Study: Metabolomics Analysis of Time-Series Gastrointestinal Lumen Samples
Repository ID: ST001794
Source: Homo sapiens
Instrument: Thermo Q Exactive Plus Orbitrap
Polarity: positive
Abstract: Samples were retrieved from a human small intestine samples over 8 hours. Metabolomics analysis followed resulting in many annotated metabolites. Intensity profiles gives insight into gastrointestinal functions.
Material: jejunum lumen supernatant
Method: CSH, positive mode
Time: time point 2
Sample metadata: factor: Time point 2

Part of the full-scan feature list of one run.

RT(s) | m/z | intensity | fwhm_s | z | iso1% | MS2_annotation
322 | 149.0239 | 1.3e6 | 11 | - | - | C8H5O3+
322 | 131.1628 | 6.4e5 | 8 | - | - |
325 | 141.0009 | 4.9e6 | 11 | - | - |
325 | 149.0239 | 1.2e6 | 3 | - | - | C8H5O3+
325 | 214.1476 | 7.2e5 | 14 | 1 | 12 |
326 | 226.9522 | 1.4e6 | 19 | 1 | 3 |
327 | 362.9275 | 5.7e5 | 18 | - | - |
328 | 413.2676 | 6.2e6 | 19 | 1 | 27 |
328 | 429.2417 | 8.9e5 | 18 | - | - |
330 | 149.0238 | 1.5e6 | 3 | - | - | C8H5O3+
331 | 579.5368 | 2.6e7 | 4 | 1 | 40 | C37H71O4+
331 | 768.5778 | 2.5e7 | 4 | 1 | 44 | PG 34:0, C40H79O10P [M+NH4]+
331 | 751.5512 | 6.5e6 | 4 | 1 | 42 |
331 | 773.5332 | 5.0e6 | 5 | 1 | 42 |
331 | 492.4065 | 3.5e6 | 10 | 1 | 31 | C30H54NO4+
331 | 796.6094 | 2.8e6 | 3 | 1 | 46 |
331 | 795.5154 | 1.6e6 | 6 | 1 | 51 |
331 | 540.5370 | 1.5e6 | 6 | 1 | 33 | C34H70NO3+
331 | 852.6725 | 1.0e6 | 3 | 1 | 51 |
331 | 838.6566 | 1.0e6 | 4 | 1 | 43 |
331 | 464.3751 | 9.1e5 | 9 | 1 | 30 |
331 | 1502.0949 | 8.1e5 | 4 | 1 | 93 |
331 | 296.2595 | 6.6e5 | 42 | - | - |
331 | 717.5925 | 5.0e5 | 4 | 1 | 48 |
332 | 236.1685 | 5.9e5 | 5 | - | - |
333 | 520.4743 | 8.2e5 | 3 | 1 | 44 |
333 | 734.5724 | 5.8e5 | 4 | 1 | 50 |
333 | 280.2645 | 6.9e5 | 11 | - | - |
333 | 214.0858 | 2.6e6 | 7 | - | - |
333 | 149.0239 | 1.9e6 | 9 | 1 | 10 | C8H5O3+
333 | 492.4420 | 1.9e6 | 3 | 1 | 30 | C31H58NO3+
333 | 479.3942 | 1.4e6 | 11 | - | - |
334 | 141.0009 | 5.0e6 | 17 | 1 | 8 |
334 | 1194.8231 | 2.0e6 | 4 | 1 | 65 |
334 | 1222.8520 | 1.2e6 | 2 | 1 | 76 |
335 | 214.0747 | 5.1e5 | 81 | - | - |
336 | 497.3982 | 6.4e5 | 3 | 1 | 35 |
336 | 1199.7788 | 8.2e5 | 4 | 1 | 82 |
337 | 214.0349 | 6.7e5 | 8 | - | - |
337 | 1215.7524 | 5.4e5 | 4 | 1 | 104 |
338 | 214.1482 | 6.1e5 | 10 | - | - |
345 | 214.0351 | 5.4e5 | 5 | - | - |
346 | 135.1020 | 6.4e5 | 8 | - | - |
346 | 430.9152 | 5.7e5 | 26 | - | - |
347 | 214.1483 | 6.3e5 | 7 | - | - |
348 | 610.1868 | 2.6e6 | 4 | 1 | 58 |
348 | 214.0328 | 6.5e5 | 5 | - | - |
349 | 413.2676 | 6.5e6 | 26 | 1 | 24 |
349 | 149.0239 | 1.6e6 | 4 | - | - | C8H5O3+
349 | 429.2416 | 1.0e6 | 24 | 1 | 25 |
350 | 135.1021 | 5.8e5 | 4 | - | - |
351 | 288.9231 | 5.9e5 | 27 | - | - |
352 | 587.3402 | 2.1e6 | 5 | 1 | 45 |
352 | 762.5616 | 8.4e5 | 4 | 1 | 56 |
352 | 776.5776 | 7.5e5 | 3 | 1 | 57 |
352 | 692.4830 | 7.2e5 | 4 | 1 | 46 |
352 | 720.5144 | 6.8e5 | 4 | 1 | 47 |
353 | 226.9522 | 1.5e6 | 27 | 1 | 5 |
354 | 141.0009 | 5.2e6 | 7 | - | - |
354 | 149.0239 | 1.3e6 | 4 | - | - | C8H5O3+
355 | 214.1482 | 6.4e5 | 5 | - | - |
355 | 216.9234 | 5.0e5 | 27 | - | - |
355 | 362.9275 | 6.2e5 | 27 | - | - |
356 | 537.3968 | 1.8e6 | 4 | 1 | 33 |
356 | 532.4413 | 8.2e5 | 4 | 1 | 35 |
356 | 560.4728 | 6.7e5 | 4 | 1 | 30 |
357 | 537.5375 | 6.3e5 | 4 | 1 | 35 |
359 | 149.0239 | 1.4e6 | 5 | - | - | C8H5O3+
361 | 701.4123 | 1.1e6 | 4 | 1 | 46 |
361 | 575.5223 | 5.9e5 | 8 | - | - |
362 | 686.4412 | 5.3e6 | 8 | - | - |
362 | 723.5346 | 6.1e5 | 5 | - | - |
363 | 764.5765 | 1.0e8 | 4 | 1 | 51 |
363 | 750.5610 | 9.9e7 | 5 | 1 | 52 |
363 | 708.5139 | 5.5e7 | 5 | 1 | 51 |
363 | 736.5451 | 8.5e6 | 5 | 1 | 51 |
363 | 552.5368 | 7.9e6 | 4 | 1 | 43 | Cer 35:1;O2, C35H69NO3 [M+H]+
363 | 1370.9627 | 6.4e6 | 3 | 1 | 95 |
363 | 778.5924 | 6.2e6 | 4 | 1 | 58 |
363 | 1347.8862 | 5.1e6 | 6 | 1 | 91 |
363 | 707.4938 | 3.6e6 | 6 | - | - |
363 | 165.8609 | 2.0e6 | 4 | - | - |
363 | 327.0791 | 2.0e6 | 4 | 1 | 22 |
363 | 1413.0100 | 1.6e6 | 4 | 1 | 98 |
363 | 721.5094 | 1.5e6 | 5 | - | - |
363 | 694.4979 | 1.5e6 | 5 | 1 | 52 |
363 | 1236.9676 | 1.3e6 | 6 | 1 | 55 |
363 | 1427.0251 | 1.1e6 | 3 | 1 | 97 |
363 | 191.1405 | 1.1e6 | 5 | - | - |
363 | 187.6367 | 1.0e6 | 5 | - | - |
363 | 166.1117 | 9.4e5 | 4 | - | - |
363 | 1398.9938 | 7.7e5 | 1 | 1 | 48 |
363 | 166.1162 | 6.4e5 | 4 | - | - |
363 | 251.0478 | 6.4e5 | 4 | - | - |
363 | 191.1461 | 6.1e5 | 5 | - | - |
363 | 214.0307 | 6.1e5 | 5 | - | - |
363 | 177.1251 | 5.6e5 | 5 | - | - |
363 | 187.8876 | 5.2e5 | 4 | - | - |
363 | 170.3683 | 5.2e5 | 4 | - | - |
363 | 191.3914 | 5.0e5 | 4 | - | - |
363 | 663.4561 | 1.9e8 | 4 | 1 | 47 |
363 | 680.4824 | 1.0e8 | 4 | 1 | 46 | C42H67NO4P+
363 | 1342.9315 | 1.6e7 | 3 | 1 | 88 |
363 | 141.0009 | 5.9e6 | 10 | - | - |
363 | 165.8653 | 1.3e6 | 4 | 2 | 12 |
363 | 170.1174 | 1.1e6 | 4 | - | - |
363 | 1325.9044 | 1.1e6 | 3 | 1 | 105 |
363 | 706.4977 | 8.9e5 | 4 | - | - |
363 | 753.4246 | 8.3e5 | 5 | 1 | 47 |
363 | 1214.9867 | 7.1e5 | 3 | 1 | 107 |
363 | 170.1220 | 7.0e5 | 4 | - | - |
363 | 187.6422 | 6.6e5 | 4 | - | - |
363 | 149.2117 | 5.7e5 | 3 | - | - |
363 | 152.0625 | 5.6e5 | 4 | - | - |
364 | 534.5261 | 2.9e6 | 4 | 1 | 37 | Cer 35:1;O2, C35H69NO3 [M+H-H2O]+
364 | 722.5300 | 1.2e6 | 5 | - | - |
364 | 607.3933 | 1.1e6 | 4 | 1 | 45 |
365 | 214.1469 | 7.5e5 | 9 | - | - |
366 | 685.4378 | 1.1e7 | 8 | - | - |
366 | 574.5191 | 1.6e6 | 8 | - | - |
366 | 687.4449 | 1.4e6 | 8 | 1 | 9 |
367 | 1075.7173 | 5.1e5 | 3 | 1 | 72 |
367 | 701.4121 | 1.0e6 | 4 | 1 | 51 |
368 | 135.1020 | 6.7e5 | 16 | - | - |
368 | 149.0238 | 1.3e6 | 11 | - | - | C8H5O3+
372 | 141.0009 | 5.0e6 | 5 | - | - |
372 | 214.1490 | 6.8e5 | 2 | - | - |
377 | 214.0337 | 6.7e5 | 12 | - | - |
378 | 214.1460 | 7.2e5 | 12 | - | - |
378 | 131.1632 | 6.9e5 | 6 | - | - |
381 | 550.6305 | 8.1e5 | 5 | 1 | 43 |
382 | 149.0239 | 1.5e6 | 3 | - | - | C8H5O3+
382 | 214.0312 | 6.2e5 | 12 | 1 | 14 |
382 | 720.5563 | 7.3e6 | 5 | 1 | 43 | PE 34:0, C39H78NO8P [M+H]+
382 | 436.3436 | 4.7e6 | 341 | 1 | 30 |
382 | 684.2054 | 1.2e6 | 4 | 1 | 67 |
382 | 742.5383 | 1.1e6 | 6 | 1 | 48 |
382 | 764.5204 | 8.6e5 | 6 | 1 | 44 |
384 | 214.1493 | 6.3e5 | 5 | - | - |
385 | 149.0239 | 1.5e6 | 3 | - | - | C8H5O3+
386 | 131.1633 | 5.9e5 | 2 | - | - |
390 | 214.1464 | 6.9e5 | 6 | - | - |
396 | 214.1488 | 6.9e5 | 6 | - | - |
398 | 149.0239 | 1.5e6 | 9 | - | - | C8H5O3+
399 | 135.1020 | 7.0e5 | 44 | - | - |
400 | 565.5688 | 7.2e5 | 5 | 1 | 39 |
400 | 214.0305 | 6.1e5 | 4 | - | - |
401 | 214.0858 | 2.2e6 | 2 | - | - |
403 | 429.2417 | 1.1e6 | 29 | - | - |
403 | 139.1235 | 6.6e5 | 269 | - | - | C8H15N2+
403 | 803.5468 | 6.0e5 | 11 | 1 | 60 |
405 | 214.0346 | 7.1e5 | 24 | 1 | 11 |
406 | 214.1463 | 6.9e5 | 5 | - | - |
411 | 214.1501 | 6.0e5 | 14 | - | - |
411 | 288.9231 | 5.5e5 | 243 | - | - |
412 | 141.0009 | 5.3e6 | 61 | - | - |
413 | 575.5169 | 5.1e5 | 6 | - | - |
413 | 618.5843 | 2.0e6 | 5 | 1 | 47 |
413 | 419.3533 | 1.4e6 | 4 | 1 | 33 |
414 | 548.5058 | 5.3e7 | 4 | 1 | 39 | C35H66NO3+
414 | 576.5373 | 1.3e7 | 5 | 1 | 42 |
414 | 553.4611 | 9.4e6 | 5 | 1 | 39 |
414 | 569.4352 | 5.3e6 | 6 | 1 | 39 |
414 | 475.4163 | 4.1e6 | 4 | 1 | 36 |
414 | 632.6000 | 2.3e6 | 5 | 1 | 46 |
414 | 149.0239 | 1.8e6 | 13 | - | - | C8H5O3+
414 | 531.4790 | 9.6e5 | 4 | 1 | 42 |
414 | 604.5687 | 8.5e5 | 5 | 1 | 41 |
414 | 137.1238 | 5.5e5 | 4 | - | - |
414 | 131.1628 | 8.2e5 | 17 | - | - |
416 | 214.0858 | 2.6e6 | 11 | - | - |
417 | 214.1501 | 5.7e5 | 3 | - | - |
418 | 214.0323 | 7.0e5 | 10 | 1 | 13 |
421 | 214.1468 | 6.9e5 | 7 | - | - |
421 | 758.2248 | 5.4e5 | 4 | 1 | 74 |
427 | 565.5885 | 5.4e5 | 4 | 1 | 45 |
427 | 131.1634 | 8.1e5 | 2 | - | - |
427 | 214.1500 | 5.7e5 | 13 | - | - |
429 | 149.0239 | 1.6e6 | 5 | - | - | C8H5O3+
429 | 135.1020 | 7.7e5 | 20 | - | - |
429 | 131.1629 | 7.6e5 | 8 | - | - |
430 | 463.4500 | 6.0e5 | 5 | 1 | 33 |
431 | 214.0339 | 7.0e5 | 12 | - | - |
435 | 149.0239 | 1.4e6 | 8 | - | - | C8H5O3+
435 | 139.1235 | 7.0e5 | 54 | - | - | C8H15N2+
435 | 214.0858 | 2.4e6 | 3 | - | - |
435 | 214.1060 | 5.2e5 | 130 | - | - |
439 | 214.0302 | 5.5e5 | 7 | - | - |
441 | 131.1628 | 8.4e5 | 6 | - | - |
442 | 214.0329 | 6.5e5 | 3 | - | - |
444 | 214.1467 | 6.9e5 | 12 | - | - |
446 | 667.5299 | 6.2e5 | 5 | 1 | 46 |
446 | 141.0009 | 5.2e6 | 14 | - | - |
447 | 135.1020 | 5.3e5 | 4 | - | - |
452 | 214.0303 | 5.5e5 | 7 | - | - |
455 | 141.0009 | 5.3e6 | 16 | - | - |
456 | 214.1491 | 7.1e5 | 15 | - | - |
457 | 619.5300 | 6.4e5 | 5 | - | - |
457 | 135.1020 | 6.1e5 | 11 | - | - |
458 | 131.1632 | 7.8e5 | 4 | - | - |
464 | 647.4614 | 2.6e6 | 5 | 1 | 48 |
467 | 214.0332 | 7.0e5 | 28 | - | - |
468 | 141.0009 | 5.3e6 | 2 | - | - |
469 | 149.0239 | 1.7e6 | 24 | 1 | 10 | C8H5O3+
469 | 214.0301 | 5.4e5 | 9 | - | - |
469 | 619.5084 | 3.0e6 | 6 | 1 | 46 |
469 | 369.3528 | 2.2e6 | 5 | 1 | 28 | C27H45+
469 | 642.5854 | 8.3e5 | 5 | - | - |
469 | 635.4825 | 5.4e5 | 6 | 1 | 51 |
470 | 614.5531 | 8.3e5 | 6 | - | - |
471 | 131.1628 | 9.7e5 | 4 | - | - |
471 | 141.0009 | 5.0e6 | 6 | - | - |
473 | 214.0363 | 5.2e5 | 5 | - | - |
476 | 214.0858 | 2.3e6 | 2 | - | - |
477 | 149.0239 | 1.7e6 | 4 | - | - | C8H5O3+
477 | 214.1489 | 6.8e5 | 5 | - | - |
484 | 214.0302 | 6.0e5 | 4 | - | - |
485 | 131.1628 | 8.8e5 | 2 | - | - |
487 | 141.0009 | 5.2e6 | 6 | - | - |
487 | 139.1235 | 6.5e5 | 17 | - | - | C8H15N2+
489 | 214.1458 | 6.3e5 | 5 | - | - |
493 | 149.0239 | 1.7e6 | 8 | - | - | C8H5O3+
495 | 214.1449 | 6.2e5 | 2 | - | - |
496 | 149.0238 | 1.6e6 | 2 | - | - | C8H5O3+
496 | 139.1234 | 7.2e5 | 8 | - | - | C8H15N2+
496 | 214.0340 | 7.4e5 | 22 | - | - |
497 | 131.1628 | 9.0e5 | 8 | - | - |
497 | 125.1078 | 5.0e5 | 81 | - | - | C7H13N2+
498 | 141.0009 | 5.3e6 | 11 | - | - |
498 | 214.1478 | 7.3e5 | 14 | - | - |
501 | 149.0238 | 1.6e6 | 2 | - | - | C8H5O3+
502 | 141.0009 | 5.3e6 | 18 | - | - |
503 | 149.0238 | 1.9e6 | 2 | - | - |
505 | 149.0238 | 1.7e6 | 2 | - | - |
506 | 131.1628 | 9.4e5 | 5 | - | - |
508 | 214.1448 | 5.4e5 | 1 | - | - |
509 | 214.1478 | 7.5e5 | 8 | - | - |
513 | 214.0300 | 5.5e5 | 8 | - | - |
515 | 149.0238 | 1.6e6 | 4 | - | - | C8H5O3+
519 | 131.1628 | 9.7e5 | 10 | - | - |
519 | 149.0238 | 1.6e6 | 4 | - | - | C8H5O3+
521 | 141.0009 | 5.3e6 | 15 | - | - |
522 | 149.0238 | 1.7e6 | 6 | - | - | C8H5O3+
528 | 214.0343 | 7.1e5 | 5 | - | - |
529 | 149.0239 | 2.1e6 | 10 | - | - | C8H5O3+
529 | 429.2416 | 1.4e6 | 226 | - | - |
531 | 131.1628 | 9.4e5 | 6 | - | - |
531 | 125.1078 | 5.3e5 | 48 | - | - | C7H13N2+
532 | 214.1446 | 5.4e5 | 4 | - | - |
534 | 131.1628 | 1.1e6 | 13 | - | - |
535 | 135.1020 | 6.6e5 | 107 | - | - |
537 | 149.0239 | 1.7e6 | 2 | - | - | C8H5O3+
539 | 149.0239 | 1.7e6 | 3 | - | - | C8H5O3+
541 | 803.5465 | 7.5e5 | 78 | 1 | 51 |
543 | 149.0239 | 1.8e6 | 4 | - | - | C8H5O3+
545 | 214.0309 | 6.8e5 | 5 | - | - |
545 | 214.1446 | 4.9e5 | 2 | - | - |
548 | 214.1479 | 7.5e5 | 38 | 1 | 12 |
552 | 214.0309 | 6.6e5 | 8 | - | - |
557 | 214.0858 | 2.8e6 | 5 | - | - |
559 | 149.0239 | 1.9e6 | 12 | - | - | C8H5O3+
564 | 214.1504 | 6.7e5 | 11 | - | - |
565 | 214.0329 | 7.7e5 | 14 | - | - |
568 | 141.0009 | 5.5e6 | 20 | - | - |
568 | 214.0858 | 3.1e6 | 5 | - | - |
570 | 214.1479 | 7.4e5 | 3 | - | - |
574 | 776.6815 | 2.4e6 | 5 | 1 | 50 |
574 | 771.7261 | 1.8e6 | 5 | - | - |
574 | 792.6555 | 6.8e5 | 5 | 1 | 47 |
575 | 214.1491 | 7.4e5 | 7 | 1 | 11 |
575 | 772.7298 | 7.8e5 | 5 | 1 | 28 |
579 | 141.0009 | 5.4e6 | 5 | - | - |
580 | 149.0239 | 2.0e6 | 20 | - | - | C8H5O3+
580 | 214.0354 | 5.0e5 | 2 | - | - |
580 | 214.1450 | 5.7e5 | 5 | - | - |
585 | 214.1477 | 7.0e5 | 6 | - | - |
587 | 214.0341 | 7.5e5 | 7 | - | - |
587 | 141.0009 | 5.8e6 | 9 | - | - |
590 | 149.0239 | 2.0e6 | 13 | - | - | C8H5O3+
592 | 141.0009 | 5.7e6 | 2 | - | - |
592 | 214.1453 | 6.9e5 | 4 | - | - |
593 | 131.1628 | 1.0e6 | 10 | - | - |
594 | 214.1500 | 6.8e5 | 2 | - | - |
594 | 214.0321 | 7.4e5 | 7 | - | - |
599 | 149.0239 | 2.1e6 | 6 | - | - | C8H5O3+
601 | 214.0308 | 6.5e5 | 5 | - | - |
601 | 214.1445 | 5.1e5 | 2 | - | - |
601 | 125.1078 | 5.5e5 | 48 | - | - |
602 | 214.0858 | 2.9e6 | 6 | - | - |
602 | 149.0239 | 2.0e6 | 3 | - | - | C8H5O3+
603 | 214.1480 | 7.7e5 | 18 | 1 | 13 |
606 | 149.0239 | 2.2e6 | 14 | - | - | C8H5O3+
606 | 214.1451 | 5.3e5 | 2 | - | - |
607 | 135.1020 | 6.2e5 | 103 | 1 | 6 |
609 | 214.1450 | 5.4e5 | 3 | - | - |
614 | 214.0342 | 7.5e5 | 3 | - | - |
616 | 214.0859 | 3.1e6 | 6 | - | - |
617 | 214.0306 | 5.7e5 | 3 | - | - |
617 | 141.0009 | 5.2e6 | 3 | - | - |
619 | 214.1501 | 6.3e5 | 12 | - | - |
620 | 131.1629 | 1.1e6 | 7 | - | - |
622 | 141.0009 | 5.5e6 | 3 | - | - |
622 | 149.0239 | 2.0e6 | 7 | - | - | C8H5O3+
625 | 149.0239 | 2.1e6 | 7 | - | - | C8H5O3+
625 | 131.1629 | 1.1e6 | 14 | - | - |
626 | 214.0309 | 6.6e5 | 7 | 1 | 6 |
632 | 214.1491 | 7.1e5 | 3 | - | - |
635 | 214.0309 | 6.6e5 | 3 | - | - |
636 | 125.1078 | 5.8e5 | 29 | 1 | 7 | C7H13N2+
637 | 777.6399 | 4.2e6 | 5 | 1 | 53 |
637 | 149.0239 | 2.4e6 | 7 | - | - | C8H5O3+
637 | 772.6846 | 2.3e6 | 4 | 1 | 56 |
637 | 793.6139 | 1.1e6 | 5 | 1 | 58 |
637 | 800.7171 | 9.5e5 | 4 | 1 | 61 |
637 | 842.7633 | 9.1e5 | 4 | 1 | 56 |
637 | 856.7796 | 5.8e5 | 4 | 1 | 58 |
638 | 214.0351 | 7.2e5 | 5 | - | - |
639 | 214.1496 | 7.1e5 | 5 | - | - |
642 | 214.0320 | 7.3e5 | 5 | - | - |
643 | 369.3529 | 7.9e5 | 5 | 1 | 33 | C27H45+
645 | 149.0239 | 2.1e6 | 6 | - | - | C8H5O3+
650 | 413.2676 | 9.6e6 | 291 | 1 | 28 |
651 | 149.0239 | 2.1e6 | 14 | - | - | C8H5O3+
653 | 158.0276 | 1.7e7 | 259 | - | - |
654 | 214.1472 | 7.9e5 | 13 | - | - |
656 | 214.0310 | 6.9e5 | 2 | - | - |
657 | 214.0346 | 7.5e5 | 6 | - | - |
657 | 214.1505 | 6.5e5 | 3 | - | - |
663 | 214.0310 | 6.9e5 | 4 | - | - |
664 | 214.1473 | 7.9e5 | 10 | - | - |
666 | 149.0239 | 2.5e6 | 7 | - | - | C8H5O3+
668 | 214.1500 | 7.2e5 | 3 | - | - |
669 | 869.8368 | 1.3e7 | 5 | 1 | 57 |
669 | 874.7921 | 8.5e6 | 6 | 1 | 60 |
669 | 939.9154 | 3.5e6 | 4 | 1 | 59 |
669 | 953.9314 | 2.7e6 | 5 | 1 | 60 |
669 | 897.8684 | 2.4e6 | 5 | 1 | 65 |
669 | 890.7659 | 1.4e6 | 6 | 1 | 57 |
669 | 868.8305 | 5.9e5 | 5 | - | - |
669 | 214.1061 | 5.5e5 | 137 | - | - |
669 | 925.9002 | 5.0e5 | 5 | 1 | 54 |
670 | 214.1450 | 6.0e5 | 2 | - | - |
674 | 214.0308 | 6.6e5 | 3 | - | - |
675 | 214.1475 | 7.3e5 | 6 | - | - |
678 | 141.0009 | 5.7e6 | 58 | - | - |
678 | 214.0342 | 7.8e5 | 10 | - | - |
679 | 158.0276 | 1.7e7 | 25 | - | - |
680 | 149.0239 | 2.5e6 | 13 | - | - | C8H5O3+
680 | 139.1235 | 8.0e5 | 182 | - | - | C8H15N2+
681 | 429.2417 | 1.1e6 | 20 | 1 | 29 |
683 | 139.1235 | 7.8e5 | 5 | - | - | C8H15N2+
684 | 320.2573 | 6.5e5 | 37 | - | - |
685 | 214.0323 | 7.9e5 | 7 | - | - |
688 | 608.8790 | 5.4e5 | 165 | 1 | 8 |
688 | 226.9523 | 2.7e6 | 322 | - | - |
688 | 727.6390 | 1.5e6 | 5 | 1 | 56 |
688 | 367.3372 | 1.4e6 | 3 | 1 | 31 |
688 | 722.6838 | 8.3e5 | 3 | 1 | 54 |
688 | 1432.2889 | 6.4e5 | 4 | 1 | 113 |
688 | 420.8864 | 5.8e5 | 230 | - | - |
690 | 362.9276 | 1.1e6 | 280 | - | - |
691 | 214.0358 | 6.3e5 | 2 | - | - |
692 | 214.0303 | 6.1e5 | 5 | - | - |
695 | 214.1472 | 8.2e5 | 19 | - | - |
696 | 214.1061 | 5.3e5 | 16 | - | - |
696 | 225.2100 | 5.1e5 | 178 | - | - |
698 | 472.9037 | 6.3e5 | 222 | - | - |
698 | 214.1504 | 6.3e5 | 7 | - | - |
698 | 430.9152 | 1.2e6 | 262 | - | - |
699 | 540.8914 | 6.2e5 | 188 | - | - |
704 | 216.9234 | 7.4e5 | 323 | - | - |
705 | 435.3233 | 8.2e5 | 74 | 1 | 39 |
707 | 214.0308 | 7.4e5 | 5 | - | - |
708 | 729.6543 | 1.1e7 | 5 | 1 | 58 |
708 | 149.0239 | 5.5e6 | 5 | - | - | C8H5O3+
708 | 752.7309 | 3.1e6 | 5 | - | - |
708 | 745.6285 | 6.4e5 | 3 | 1 | 45 |
708 | 754.7377 | 6.2e5 | 5 | - | - |
708 | 214.1061 | 5.9e5 | 42 | - | - |
708 | 1436.3169 | 3.5e6 | 5 | 1 | 121 |
708 | 809.7971 | 5.8e5 | 3 | - | - |
708 | 214.1507 | 5.3e5 | 3 | - | - |
709 | 141.0009 | 5.9e6 | 16 | 1 | 8 |
709 | 259.2430 | 6.8e5 | 4 | - | - |
709 | 229.1960 | 5.4e5 | 5 | - | - |
709 | 189.1644 | 5.2e5 | 5 | - | - |
709 | 369.3528 | 2.9e8 | 4 | 1 | 30 | C27H45+
709 | 724.6991 | 1.2e8 | 4 | 1 | 55 | CE 22:1, C49H86O2 [M+NH4]+
709 | 391.2856 | 3.0e7 | 54 | - | - |
709 | 1431.3644 | 2.5e7 | 4 | 1 | 113 |
709 | 1076.0193 | 4.0e6 | 4 | 1 | 92 |
709 | 243.2116 | 2.0e6 | 4 | 1 | 27 | C18H27+
709 | 753.7343 | 1.9e6 | 5 | - | - |
709 | 161.1330 | 1.8e6 | 5 | - | - |
709 | 147.1173 | 1.6e6 | 4 | - | - |
709 | 181.1713 | 1.3e6 | 5 | - | - |
709 | 175.1487 | 1.2e6 | 4 | 1 | 11 |
709 | 135.1173 | 1.1e6 | 4 | - | - |
709 | 159.1488 | 1.0e6 | 4 | - | - |
709 | 707.6726 | 9.1e5 | 4 | 1 | 57 |
